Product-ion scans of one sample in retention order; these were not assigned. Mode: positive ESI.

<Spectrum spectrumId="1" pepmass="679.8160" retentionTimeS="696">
<msms>
<peak mz="117.0916" intensity="16"/>
<peak mz="175.1346" intensity="17"/>
<peak mz="337.1076" intensity="48"/>
<peak mz="365.1382" intensity="100"/>
<peak mz="366.1429" intensity="23"/>
<peak mz="380.2488" intensity="25"/>
<peak mz="389.2531" intensity="17"/>
<peak mz="409.2700" intensity="43"/>
<peak mz="438.2900" intensity="44"/>
<peak mz="438.7927" intensity="16"/>
<peak mz="447.2943" intensity="22"/>
<peak mz="467.3123" intensity="41"/>
<peak mz="496.3328" intensity="31"/>
<peak mz="525.3531" intensity="21"/>
</msms>
</Spectrum>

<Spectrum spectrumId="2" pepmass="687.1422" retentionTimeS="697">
<msms>
<peak mz="686.4683" intensity="1"/>
<peak mz="686.8079" intensity="88"/>
<peak mz="687.1423" intensity="100"/>
<peak mz="687.4769" intensity="68"/>
</msms>
</Spectrum>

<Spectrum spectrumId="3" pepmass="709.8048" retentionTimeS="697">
<msms>
<peak mz="686.8077" intensity="88"/>
<peak mz="687.1430" intensity="100"/>
<peak mz="687.4774" intensity="69"/>
<peak mz="687.8117" intensity="36"/>
<peak mz="688.1453" intensity="13"/>
<peak mz="688.4802" intensity="4"/>
<peak mz="706.1523" intensity="2"/>
<peak mz="706.4893" intensity="3"/>
</msms>
</Spectrum>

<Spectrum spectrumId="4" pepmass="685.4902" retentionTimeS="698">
<msms>
<peak mz="380.2491" intensity="71"/>
<peak mz="389.2522" intensity="52"/>
<peak mz="409.2703" intensity="86"/>
<peak mz="438.2891" intensity="100"/>
<peak mz="438.7930" intensity="68"/>
<peak mz="447.2926" intensity="95"/>
<peak mz="467.3116" intensity="89"/>
<peak mz="496.3348" intensity="63"/>
<peak mz="505.3390" intensity="59"/>
<peak mz="554.3738" intensity="68"/>
<peak mz="563.3773" intensity="63"/>
<peak mz="621.4222" intensity="66"/>
<peak mz="679.4657" intensity="80"/>
<peak mz="682.1353" intensity="59"/>
</msms>
</Spectrum>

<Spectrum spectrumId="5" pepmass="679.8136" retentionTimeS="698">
<msms>
<peak mz="337.1065" intensity="48"/>
<peak mz="365.1373" intensity="100"/>
<peak mz="366.1425" intensity="26"/>
<peak mz="380.2469" intensity="30"/>
<peak mz="389.2552" intensity="25"/>
<peak mz="409.2681" intensity="41"/>
<peak mz="409.7685" intensity="18"/>
<peak mz="438.2907" intensity="45"/>
<peak mz="438.7921" intensity="21"/>
<peak mz="447.2942" intensity="33"/>
<peak mz="467.3120" intensity="50"/>
<peak mz="467.8128" intensity="21"/>
<peak mz="496.3334" intensity="32"/>
<peak mz="525.3544" intensity="23"/>
</msms>
</Spectrum>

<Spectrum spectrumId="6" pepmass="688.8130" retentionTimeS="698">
<msms>
<peak mz="686.8074" intensity="86"/>
<peak mz="687.1420" intensity="100"/>
</msms>
</Spectrum>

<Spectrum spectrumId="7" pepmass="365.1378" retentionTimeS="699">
<msms>
<peak mz="90.9775" intensity="100"/>
<peak mz="105.0326" intensity="3"/>
<peak mz="158.9654" intensity="74"/>
<peak mz="163.0766" intensity="3"/>
<peak mz="226.9527" intensity="25"/>
<peak mz="243.0985" intensity="4"/>
<peak mz="363.1831" intensity="3"/>
<peak mz="365.1349" intensity="66"/>
</msms>
</Spectrum>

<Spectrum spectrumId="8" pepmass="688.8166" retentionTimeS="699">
<msms>
<peak mz="686.8069" intensity="84"/>
<peak mz="687.1415" intensity="100"/>
</msms>
</Spectrum>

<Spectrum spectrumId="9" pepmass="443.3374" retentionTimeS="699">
<msms>
<peak mz="129.9874" intensity="5"/>
<peak mz="179.0713" intensity="4"/>
<peak mz="226.9570" intensity="3"/>
<peak mz="315.1016" intensity="3"/>
<peak mz="333.1057" intensity="4"/>
<peak mz="337.1068" intensity="4"/>
<peak mz="389.1792" intensity="3"/>
<peak mz="441.3235" intensity="4"/>
<peak mz="443.3374" intensity="100"/>
</msms>
</Spectrum>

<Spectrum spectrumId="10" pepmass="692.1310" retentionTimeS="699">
<msms>
<peak mz="158.9643" intensity="6"/>
<peak mz="216.9241" intensity="5"/>
<peak mz="226.9523" intensity="14"/>
<peak mz="667.4569" intensity="7"/>
<peak mz="667.7894" intensity="7"/>
<peak mz="668.1300" intensity="4"/>
<peak mz="687.1493" intensity="5"/>
<peak mz="687.4752" intensity="9"/>
<peak mz="687.8147" intensity="12"/>
<peak mz="688.1432" intensity="26"/>
<peak mz="688.4796" intensity="100"/>
<peak mz="688.8143" intensity="48"/>
<peak mz="689.1546" intensity="13"/>
<peak mz="692.1326" intensity="14"/>
</msms>
</Spectrum>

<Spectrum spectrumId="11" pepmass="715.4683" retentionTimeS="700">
<msms>
<peak mz="226.9521" intensity="47"/>
<peak mz="243.9406" intensity="17"/>
<peak mz="686.8074" intensity="99"/>
<peak mz="687.1418" intensity="100"/>
<peak mz="687.4756" intensity="65"/>
<peak mz="687.8096" intensity="36"/>
<peak mz="691.8023" intensity="20"/>
<peak mz="692.1363" intensity="17"/>
<peak mz="695.2289" intensity="27"/>
<peak mz="696.1406" intensity="21"/>
<peak mz="696.4772" intensity="20"/>
<peak mz="712.8876" intensity="21"/>
<peak mz="713.0794" intensity="19"/>
<peak mz="713.2781" intensity="19"/>
</msms>
</Spectrum>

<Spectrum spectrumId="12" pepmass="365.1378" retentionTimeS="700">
<msms>
<peak mz="90.9773" intensity="90"/>
<peak mz="91.9802" intensity="5"/>
<peak mz="158.9645" intensity="71"/>
<peak mz="161.0164" intensity="4"/>
<peak mz="226.9533" intensity="30"/>
<peak mz="243.0993" intensity="8"/>
<peak mz="363.2175" intensity="4"/>
<peak mz="365.1385" intensity="100"/>
</msms>
</Spectrum>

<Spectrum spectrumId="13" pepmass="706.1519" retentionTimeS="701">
<msms>
<peak mz="158.9643" intensity="2"/>
<peak mz="226.9527" intensity="9"/>
<peak mz="365.1397" intensity="2"/>
<peak mz="686.8080" intensity="100"/>
<peak mz="687.1425" intensity="100"/>
<peak mz="687.4766" intensity="59"/>
<peak mz="687.8109" intensity="25"/>
<peak mz="688.1470" intensity="9"/>
<peak mz="706.1547" intensity="14"/>
</msms>
</Spectrum>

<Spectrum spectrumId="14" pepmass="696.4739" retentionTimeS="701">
<msms>
<peak mz="158.9655" intensity="9"/>
<peak mz="175.1361" intensity="6"/>
<peak mz="226.9526" intensity="17"/>
<peak mz="389.2485" intensity="5"/>
<peak mz="438.2870" intensity="5"/>
<peak mz="447.2950" intensity="9"/>
<peak mz="467.3116" intensity="5"/>
<peak mz="505.3382" intensity="10"/>
<peak mz="563.3824" intensity="7"/>
<peak mz="621.4196" intensity="10"/>
<peak mz="679.4705" intensity="9"/>
<peak mz="681.1318" intensity="5"/>
<peak mz="681.4725" intensity="5"/>
<peak mz="696.4749" intensity="100"/>
</msms>
</Spectrum>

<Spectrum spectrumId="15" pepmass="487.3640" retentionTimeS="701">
<msms>
<peak mz="90.9769" intensity="6"/>
<peak mz="158.9653" intensity="11"/>
<peak mz="161.0190" intensity="3"/>
<peak mz="197.9720" intensity="3"/>
<peak mz="216.9260" intensity="5"/>
<peak mz="217.0835" intensity="8"/>
<peak mz="226.9513" intensity="6"/>
<peak mz="485.3461" intensity="5"/>
<peak mz="487.3643" intensity="100"/>
</msms>
</Spectrum>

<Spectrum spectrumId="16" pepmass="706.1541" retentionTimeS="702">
<msms>
<peak mz="158.9642" intensity="4"/>
<peak mz="226.9520" intensity="12"/>
<peak mz="365.1381" intensity="3"/>
<peak mz="686.8089" intensity="98"/>
<peak mz="687.1428" intensity="100"/>
<peak mz="687.4775" intensity="58"/>
<peak mz="687.8109" intensity="25"/>
<peak mz="688.1469" intensity="8"/>
<peak mz="706.1553" intensity="28"/>
</msms>
</Spectrum>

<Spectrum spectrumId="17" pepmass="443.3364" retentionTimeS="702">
<msms>
<peak mz="129.9865" intensity="4"/>
<peak mz="158.9656" intensity="5"/>
<peak mz="287.1043" intensity="2"/>
<peak mz="315.1006" intensity="4"/>
<peak mz="337.1066" intensity="3"/>
<peak mz="389.1695" intensity="4"/>
<peak mz="390.1764" intensity="3"/>
<peak mz="441.3217" intensity="5"/>
<peak mz="443.3367" intensity="100"/>
</msms>
</Spectrum>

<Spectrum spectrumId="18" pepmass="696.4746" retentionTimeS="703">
<msms>
<peak mz="158.9643" intensity="5"/>
<peak mz="218.9187" intensity="4"/>
<peak mz="226.9543" intensity="10"/>
<peak mz="389.2496" intensity="6"/>
<peak mz="409.2683" intensity="5"/>
<peak mz="447.2981" intensity="4"/>
<peak mz="467.3100" intensity="4"/>
<peak mz="505.3371" intensity="5"/>
<peak mz="563.3810" intensity="7"/>
<peak mz="621.4186" intensity="4"/>
<peak mz="622.4239" intensity="4"/>
<peak mz="679.4630" intensity="5"/>
<peak mz="693.4784" intensity="5"/>
<peak mz="696.4744" intensity="100"/>
</msms>
</Spectrum>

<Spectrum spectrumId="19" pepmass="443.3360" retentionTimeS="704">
<msms>
<peak mz="90.9778" intensity="3"/>
<peak mz="129.9882" intensity="5"/>
<peak mz="158.9669" intensity="5"/>
<peak mz="259.0370" intensity="3"/>
<peak mz="315.0988" intensity="3"/>
<peak mz="389.1799" intensity="3"/>
<peak mz="441.3154" intensity="4"/>
<peak mz="443.3351" intensity="100"/>
</msms>
</Spectrum>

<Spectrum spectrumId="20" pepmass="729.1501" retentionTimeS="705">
<msms>
<peak mz="226.9513" intensity="10"/>
<peak mz="686.8078" intensity="87"/>
<peak mz="687.1423" intensity="100"/>
<peak mz="687.4776" intensity="46"/>
<peak mz="687.8105" intensity="19"/>
<peak mz="688.1542" intensity="5"/>
<peak mz="705.4839" intensity="14"/>
<peak mz="705.8225" intensity="17"/>
<peak mz="706.1558" intensity="69"/>
<peak mz="706.4894" intensity="63"/>
<peak mz="706.8224" intensity="41"/>
<peak mz="707.1605" intensity="22"/>
<peak mz="707.4907" intensity="9"/>
<peak mz="709.7402" intensity="5"/>
</msms>
</Spectrum>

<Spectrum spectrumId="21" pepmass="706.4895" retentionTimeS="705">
<msms>
<peak mz="158.9645" intensity="3"/>
<peak mz="226.9524" intensity="10"/>
<peak mz="365.1362" intensity="4"/>
<peak mz="686.8076" intensity="90"/>
<peak mz="687.1420" intensity="92"/>
<peak mz="687.4765" intensity="51"/>
<peak mz="687.8110" intensity="22"/>
<peak mz="688.1440" intensity="7"/>
<peak mz="706.4896" intensity="100"/>
</msms>
</Spectrum>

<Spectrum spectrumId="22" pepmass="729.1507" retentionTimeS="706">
<msms>
<peak mz="226.9530" intensity="5"/>
<peak mz="686.8072" intensity="50"/>
<peak mz="687.1417" intensity="63"/>
<peak mz="687.4771" intensity="33"/>
<peak mz="687.8115" intensity="15"/>
<peak mz="688.1463" intensity="5"/>
<peak mz="705.4865" intensity="13"/>
<peak mz="705.8182" intensity="16"/>
<peak mz="706.1548" intensity="91"/>
<peak mz="706.4891" intensity="100"/>
<peak mz="706.8229" intensity="61"/>
<peak mz="707.1583" intensity="32"/>
<peak mz="707.4918" intensity="13"/>
<peak mz="709.7449" intensity="4"/>
</msms>
</Spectrum>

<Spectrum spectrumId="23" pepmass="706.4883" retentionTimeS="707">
<msms>
<peak mz="158.9643" intensity="2"/>
<peak mz="226.9515" intensity="7"/>
<peak mz="365.1368" intensity="3"/>
<peak mz="686.8076" intensity="47"/>
<peak mz="687.1415" intensity="51"/>
<peak mz="687.4754" intensity="26"/>
<peak mz="687.8113" intensity="12"/>
<peak mz="688.1436" intensity="4"/>
<peak mz="706.4890" intensity="100"/>
</msms>
</Spectrum>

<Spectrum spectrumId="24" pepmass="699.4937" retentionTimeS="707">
<msms>
<peak mz="90.9774" intensity="6"/>
<peak mz="158.9639" intensity="20"/>
<peak mz="226.9520" intensity="100"/>
<peak mz="362.9296" intensity="12"/>
<peak mz="409.2749" intensity="7"/>
<peak mz="438.2899" intensity="7"/>
<peak mz="447.2938" intensity="8"/>
<peak mz="496.3325" intensity="6"/>
<peak mz="679.4693" intensity="6"/>
<peak mz="696.1399" intensity="59"/>
<peak mz="696.4738" intensity="93"/>
<peak mz="696.8081" intensity="52"/>
<peak mz="697.1417" intensity="29"/>
<peak mz="697.4735" intensity="10"/>
</msms>
</Spectrum>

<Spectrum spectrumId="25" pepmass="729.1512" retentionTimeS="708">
<msms>
<peak mz="226.9527" intensity="2"/>
<peak mz="686.8079" intensity="19"/>
<peak mz="687.1404" intensity="17"/>
<peak mz="687.4785" intensity="10"/>
<peak mz="687.8131" intensity="5"/>
<peak mz="705.4807" intensity="7"/>
<peak mz="705.8181" intensity="9"/>
<peak mz="706.1549" intensity="97"/>
<peak mz="706.4899" intensity="100"/>
<peak mz="706.8239" intensity="61"/>
<peak mz="707.1581" intensity="34"/>
<peak mz="707.4940" intensity="14"/>
<peak mz="707.8245" intensity="6"/>
<peak mz="709.9976" intensity="2"/>
</msms>
</Spectrum>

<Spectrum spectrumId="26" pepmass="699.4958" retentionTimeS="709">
<msms>
<peak mz="158.9644" intensity="26"/>
<peak mz="226.9516" intensity="100"/>
<peak mz="294.9379" intensity="9"/>
<peak mz="362.9273" intensity="18"/>
<peak mz="438.2909" intensity="15"/>
<peak mz="467.3145" intensity="11"/>
<peak mz="496.3302" intensity="8"/>
<peak mz="695.7319" intensity="10"/>
<peak mz="695.9855" intensity="11"/>
<peak mz="696.1382" intensity="59"/>
<peak mz="696.4744" intensity="89"/>
<peak mz="696.8080" intensity="60"/>
<peak mz="697.1420" intensity="34"/>
<peak mz="697.4709" intensity="9"/>
</msms>
</Spectrum>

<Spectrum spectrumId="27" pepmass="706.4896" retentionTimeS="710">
<msms>
<peak mz="158.9650" intensity="1"/>
<peak mz="226.9513" intensity="3"/>
<peak mz="365.1365" intensity="1"/>
<peak mz="686.8069" intensity="9"/>
<peak mz="687.1414" intensity="9"/>
<peak mz="687.4767" intensity="5"/>
<peak mz="687.8094" intensity="2"/>
<peak mz="688.1443" intensity="1"/>
<peak mz="706.4891" intensity="100"/>
</msms>
</Spectrum>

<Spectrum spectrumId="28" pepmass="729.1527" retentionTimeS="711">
<msms>
<peak mz="226.9498" intensity="2"/>
<peak mz="686.8081" intensity="6"/>
<peak mz="687.1439" intensity="6"/>
<peak mz="687.4764" intensity="4"/>
<peak mz="705.4816" intensity="4"/>
<peak mz="705.8154" intensity="4"/>
<peak mz="706.1541" intensity="94"/>
<peak mz="706.4896" intensity="100"/>
<peak mz="706.8240" intensity="66"/>
<peak mz="707.1577" intensity="33"/>
<peak mz="707.4916" intensity="12"/>
<peak mz="707.8225" intensity="4"/>
</msms>
</Spectrum>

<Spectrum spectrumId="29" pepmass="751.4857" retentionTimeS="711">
<msms>
<peak mz="158.9649" intensity="4"/>
<peak mz="226.9525" intensity="9"/>
<peak mz="687.1416" intensity="5"/>
<peak mz="687.4738" intensity="4"/>
<peak mz="706.1564" intensity="87"/>
<peak mz="706.4899" intensity="100"/>
<peak mz="706.8220" intensity="62"/>
<peak mz="707.1577" intensity="37"/>
<peak mz="707.4926" intensity="9"/>
<peak mz="730.1623" intensity="7"/>
<peak mz="748.8307" intensity="5"/>
<peak mz="749.5101" intensity="21"/>
<peak mz="749.8425" intensity="25"/>
<peak mz="749.9480" intensity="5"/>
</msms>
</Spectrum>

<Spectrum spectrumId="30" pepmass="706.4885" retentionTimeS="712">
<msms>
<peak mz="158.9638" intensity="1"/>
<peak mz="226.9517" intensity="2"/>
<peak mz="365.1359" intensity="1"/>
<peak mz="686.8060" intensity="4"/>
<peak mz="687.1425" intensity="4"/>
<peak mz="687.4742" intensity="3"/>
<peak mz="687.8104" intensity="1"/>
<peak mz="706.4886" intensity="100"/>
</msms>
</Spectrum>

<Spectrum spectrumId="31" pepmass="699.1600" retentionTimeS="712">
<msms>
<peak mz="158.9648" intensity="17"/>
<peak mz="226.9520" intensity="100"/>
<peak mz="351.2254" intensity="11"/>
<peak mz="362.9287" intensity="12"/>
<peak mz="380.2490" intensity="12"/>
<peak mz="409.2681" intensity="15"/>
<peak mz="438.2886" intensity="20"/>
<peak mz="467.3114" intensity="16"/>
<peak mz="496.3337" intensity="12"/>
<peak mz="525.3546" intensity="11"/>
<peak mz="695.7323" intensity="16"/>
<peak mz="696.1406" intensity="36"/>
<peak mz="696.4744" intensity="34"/>
<peak mz="696.8060" intensity="23"/>
</msms>
</Spectrum>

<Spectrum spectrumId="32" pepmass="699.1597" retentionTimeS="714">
<msms>
<peak mz="158.9657" intensity="25"/>
<peak mz="226.9517" intensity="100"/>
<peak mz="362.9272" intensity="14"/>
<peak mz="380.2487" intensity="21"/>
<peak mz="409.2685" intensity="28"/>
<peak mz="438.2900" intensity="24"/>
<peak mz="447.2942" intensity="16"/>
<peak mz="467.3138" intensity="21"/>
<peak mz="467.8117" intensity="17"/>
<peak mz="496.3340" intensity="20"/>
<peak mz="525.3552" intensity="15"/>
<peak mz="695.4810" intensity="14"/>
<peak mz="695.7355" intensity="17"/>
<peak mz="696.4755" intensity="15"/>
</msms>
</Spectrum>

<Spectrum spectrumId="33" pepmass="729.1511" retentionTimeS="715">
<msms>
<peak mz="706.1533" intensity="92"/>
<peak mz="706.4880" intensity="100"/>
<peak mz="706.8226" intensity="69"/>
<peak mz="707.1576" intensity="33"/>
<peak mz="707.4909" intensity="14"/>
<peak mz="707.8224" intensity="5"/>
</msms>
</Spectrum>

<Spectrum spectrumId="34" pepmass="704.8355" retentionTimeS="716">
<msms>
<peak mz="158.9642" intensity="20"/>
<peak mz="226.9518" intensity="100"/>
<peak mz="294.9393" intensity="8"/>
<peak mz="362.9277" intensity="14"/>
<peak mz="365.1374" intensity="13"/>
<peak mz="380.2457" intensity="8"/>
<peak mz="438.2889" intensity="11"/>
<peak mz="447.2944" intensity="10"/>
<peak mz="467.3103" intensity="13"/>
<peak mz="496.3330" intensity="13"/>
<peak mz="525.3580" intensity="8"/>
<peak mz="679.4607" intensity="11"/>
<peak mz="686.8044" intensity="14"/>
<peak mz="687.1415" intensity="12"/>
</msms>
</Spectrum>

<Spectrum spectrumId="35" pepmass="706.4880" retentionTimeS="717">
<msms>
<peak mz="226.9517" intensity="1"/>
<peak mz="706.4879" intensity="100"/>
</msms>
</Spectrum>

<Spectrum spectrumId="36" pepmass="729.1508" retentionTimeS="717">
<msms>
<peak mz="706.1537" intensity="95"/>
<peak mz="706.4886" intensity="100"/>
<peak mz="706.8226" intensity="65"/>
<peak mz="707.1569" intensity="32"/>
<peak mz="707.4911" intensity="14"/>
<peak mz="707.8264" intensity="4"/>
<peak mz="725.4992" intensity="2"/>
<peak mz="725.8344" intensity="3"/>
</msms>
</Spectrum>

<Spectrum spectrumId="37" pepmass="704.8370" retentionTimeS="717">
<msms>
<peak mz="158.9642" intensity="22"/>
<peak mz="226.9519" intensity="100"/>
<peak mz="362.9273" intensity="19"/>
<peak mz="380.2458" intensity="12"/>
<peak mz="389.2530" intensity="12"/>
<peak mz="409.2655" intensity="12"/>
<peak mz="438.2912" intensity="14"/>
<peak mz="447.2912" intensity="10"/>
<peak mz="467.3141" intensity="14"/>
<peak mz="496.3318" intensity="14"/>
<peak mz="525.3521" intensity="11"/>
<peak mz="679.4640" intensity="11"/>
<peak mz="686.8063" intensity="13"/>
<peak mz="687.1408" intensity="13"/>
</msms>
</Spectrum>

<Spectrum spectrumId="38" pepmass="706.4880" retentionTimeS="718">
<msms>
<peak mz="226.9520" intensity="1"/>
<peak mz="706.4880" intensity="100"/>
</msms>
</Spectrum>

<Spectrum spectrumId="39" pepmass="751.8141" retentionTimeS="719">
<msms>
<peak mz="226.9508" intensity="5"/>
<peak mz="706.1539" intensity="100"/>
<peak mz="706.4890" intensity="96"/>
<peak mz="706.8238" intensity="65"/>
<peak mz="707.1570" intensity="32"/>
<peak mz="707.4916" intensity="12"/>
<peak mz="707.8206" intensity="5"/>
<peak mz="725.4988" intensity="5"/>
<peak mz="725.8350" intensity="5"/>
<peak mz="726.1713" intensity="4"/>
<peak mz="726.5054" intensity="2"/>
<peak mz="749.5113" intensity="16"/>
<peak mz="749.8414" intensity="22"/>
<peak mz="750.1780" intensity="18"/>
</msms>
</Spectrum>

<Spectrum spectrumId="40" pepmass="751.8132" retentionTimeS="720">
<msms>
<peak mz="226.9522" intensity="5"/>
<peak mz="706.1545" intensity="93"/>
<peak mz="706.4880" intensity="100"/>
<peak mz="706.8229" intensity="61"/>
<peak mz="707.1555" intensity="28"/>
<peak mz="707.4921" intensity="14"/>
<peak mz="707.8246" intensity="6"/>
<peak mz="725.4999" intensity="6"/>
<peak mz="725.8364" intensity="6"/>
<peak mz="726.1712" intensity="4"/>
<peak mz="726.5018" intensity="2"/>
<peak mz="749.5084" intensity="16"/>
<peak mz="749.8426" intensity="18"/>
<peak mz="750.1763" intensity="11"/>
</msms>
</Spectrum>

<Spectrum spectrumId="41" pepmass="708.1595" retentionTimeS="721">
<msms>
<peak mz="706.1528" intensity="82"/>
<peak mz="706.4875" intensity="100"/>
</msms>
</Spectrum>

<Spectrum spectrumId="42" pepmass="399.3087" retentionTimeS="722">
<msms>
<peak mz="90.9779" intensity="5"/>
<peak mz="129.9888" intensity="16"/>
<peak mz="130.9905" intensity="3"/>
<peak mz="197.9728" intensity="2"/>
<peak mz="379.3135" intensity="3"/>
<peak mz="397.3268" intensity="4"/>
<peak mz="399.3092" intensity="100"/>
</msms>
</Spectrum>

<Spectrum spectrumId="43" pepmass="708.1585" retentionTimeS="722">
<msms>
<peak mz="706.1525" intensity="82"/>
<peak mz="706.4872" intensity="100"/>
</msms>
</Spectrum>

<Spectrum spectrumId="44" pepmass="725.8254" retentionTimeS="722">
<msms>
<peak mz="706.1534" intensity="96"/>
<peak mz="706.4878" intensity="100"/>
<peak mz="706.8221" intensity="59"/>
<peak mz="707.1569" intensity="26"/>
<peak mz="707.4909" intensity="9"/>
<peak mz="725.8348" intensity="9"/>
</msms>
</Spectrum>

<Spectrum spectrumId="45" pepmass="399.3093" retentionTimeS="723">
<msms>
<peak mz="86.0001" intensity="3"/>
<peak mz="90.9763" intensity="5"/>
<peak mz="129.9871" intensity="12"/>
<peak mz="265.9625" intensity="4"/>
<peak mz="397.2988" intensity="6"/>
<peak mz="399.3089" intensity="100"/>
</msms>
</Spectrum>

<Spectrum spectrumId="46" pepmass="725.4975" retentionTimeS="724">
<msms>
<peak mz="706.1523" intensity="97"/>
<peak mz="706.4865" intensity="100"/>
<peak mz="706.8218" intensity="59"/>
<peak mz="707.1546" intensity="27"/>
<peak mz="707.4895" intensity="8"/>
<peak mz="707.8227" intensity="2"/>
<peak mz="725.4988" intensity="19"/>
</msms>
</Spectrum>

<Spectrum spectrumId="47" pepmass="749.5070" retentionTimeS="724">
<msms>
<peak mz="226.9518" intensity="5"/>
<peak mz="706.1516" intensity="94"/>
<peak mz="706.4868" intensity="100"/>
<peak mz="706.8204" intensity="66"/>
<peak mz="707.1547" intensity="32"/>
<peak mz="707.4893" intensity="13"/>
<peak mz="724.8237" intensity="11"/>
<peak mz="725.1656" intensity="10"/>
<peak mz="725.4991" intensity="19"/>
<peak mz="725.8316" intensity="22"/>
<peak mz="726.1684" intensity="11"/>
<peak mz="726.5014" intensity="6"/>
<peak mz="746.2623" intensity="5"/>
<peak mz="749.5039" intensity="17"/>
</msms>
</Spectrum>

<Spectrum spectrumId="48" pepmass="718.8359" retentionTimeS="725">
<msms>
<peak mz="158.9650" intensity="6"/>
<peak mz="226.9504" intensity="46"/>
<peak mz="243.9404" intensity="12"/>
<peak mz="351.2241" intensity="7"/>
<peak mz="389.2545" intensity="7"/>
<peak mz="409.2685" intensity="7"/>
<peak mz="679.4585" intensity="8"/>
<peak mz="715.4852" intensity="64"/>
<peak mz="715.6887" intensity="6"/>
<peak mz="715.8180" intensity="100"/>
<peak mz="716.0754" intensity="7"/>
<peak mz="716.1555" intensity="67"/>
<peak mz="716.4897" intensity="40"/>
<peak mz="716.8182" intensity="12"/>
</msms>
</Spectrum>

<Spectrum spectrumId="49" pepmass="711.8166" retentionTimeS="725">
<msms>
<peak mz="226.9514" intensity="32"/>
<peak mz="687.1339" intensity="12"/>
<peak mz="695.2309" intensity="21"/>
<peak mz="695.4783" intensity="15"/>
<peak mz="707.4924" intensity="13"/>
<peak mz="707.8215" intensity="27"/>
<peak mz="708.1621" intensity="100"/>
<peak mz="708.4932" intensity="46"/>
<peak mz="708.8188" intensity="13"/>
<peak mz="709.4860" intensity="41"/>
<peak mz="709.7405" intensity="59"/>
<peak mz="709.9931" intensity="49"/>
<peak mz="710.2415" intensity="29"/>
<peak mz="711.8179" intensity="15"/>
</msms>
</Spectrum>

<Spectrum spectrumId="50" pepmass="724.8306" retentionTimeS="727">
<msms>
<peak mz="706.1531" intensity="85"/>
<peak mz="706.4869" intensity="100"/>
<peak mz="706.8228" intensity="55"/>
<peak mz="707.1564" intensity="21"/>
<peak mz="707.4894" intensity="7"/>
<peak mz="724.8276" intensity="12"/>
</msms>
</Spectrum>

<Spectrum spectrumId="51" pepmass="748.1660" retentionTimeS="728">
<msms>
<peak mz="226.9532" intensity="19"/>
<peak mz="706.1520" intensity="99"/>
<peak mz="706.4854" intensity="100"/>
<peak mz="706.8226" intensity="53"/>
<peak mz="707.1556" intensity="34"/>
<peak mz="707.4923" intensity="13"/>
<peak mz="724.8322" intensity="7"/>
<peak mz="725.1669" intensity="9"/>
<peak mz="725.5040" intensity="47"/>
<peak mz="725.8362" intensity="55"/>
<peak mz="726.1667" intensity="36"/>
<peak mz="726.5021" intensity="20"/>
<peak mz="726.8408" intensity="8"/>
<peak mz="746.0188" intensity="7"/>
</msms>
</Spectrum>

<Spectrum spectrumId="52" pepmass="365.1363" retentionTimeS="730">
<msms>
<peak mz="90.9771" intensity="100"/>
<peak mz="158.9639" intensity="57"/>
<peak mz="159.9670" intensity="2"/>
<peak mz="226.9514" intensity="30"/>
<peak mz="365.1357" intensity="25"/>
</msms>
</Spectrum>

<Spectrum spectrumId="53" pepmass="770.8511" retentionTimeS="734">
<msms>
<peak mz="90.9773" intensity="8"/>
<peak mz="158.9630" intensity="22"/>
<peak mz="216.9207" intensity="3"/>
<peak mz="220.9334" intensity="4"/>
<peak mz="226.8881" intensity="3"/>
<peak mz="226.9507" intensity="100"/>
<peak mz="227.9546" intensity="4"/>
<peak mz="288.9189" intensity="11"/>
<peak mz="294.9397" intensity="3"/>
<peak mz="362.9255" intensity="14"/>
<peak mz="430.9158" intensity="10"/>
<peak mz="498.9016" intensity="4"/>
</msms>
</Spectrum>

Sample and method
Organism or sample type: Homo sapiens
Instrument: impact
Sample: clinical group: type 1 diabetes; extract: methanol-water (1:1); material: feces; method: C18 reverse phase, positive ESI, Bruker Maxis Impact
Dataset: SEED Grants - - Fecal
Accession: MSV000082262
